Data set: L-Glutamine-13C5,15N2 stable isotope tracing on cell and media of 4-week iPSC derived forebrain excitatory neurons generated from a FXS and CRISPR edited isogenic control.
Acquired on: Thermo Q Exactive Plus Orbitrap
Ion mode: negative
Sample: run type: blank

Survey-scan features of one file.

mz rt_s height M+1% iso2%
174.076 487 2.2e5 - -
242.052 487 1.4e5 - -
558.200 487 8.4e4 - -
370.113 487 7.8e4 - -
385.105 487 7.2e4 - -
417.188 487 6.6e4 - -
439.141 487 2.7e5 - -
423.131 487 2.0e5 - -
419.184 487 1.4e5 - -
246.076 487 1.0e5 - -
374.092 487 9.4e4 - -
519.173 487 7.4e4 - -
505.163 487 6.2e4 - -
136.050 488 5.6e5 - -
564.279 488 3.7e5 17 -
133.058 488 3.2e5 - -
150.065 488 3.1e5 - -
133.064 488 2.6e5 - -
213.089 488 1.9e5 - -
132.032 488 1.5e5 - -
475.192 488 1.1e5 - -
664.252 488 7.2e4 - -
363.161 488 6.3e4 - -
74.023 489 4.6e5 - -
204.088 489 4.4e5 - -
103.034 489 2.1e5 - -
588.211 489 2.1e5 - -
180.066 489 2.0e5 - -
105.050 489 1.9e5 - -
96.044 489 1.8e5 - -
164.046 489 1.7e5 - -
242.070 489 1.4e5 - -
103.998 489 1.2e5 - -
573.193 489 1.2e5 - -
168.066 489 1.0e5 - -
237.075 489 6.2e4 - -
446.152 489 6.0e4 - -
603.204 490 3.4e5 21 -
384.054 490 3.3e5 12 9
243.018 490 1.6e5 - -
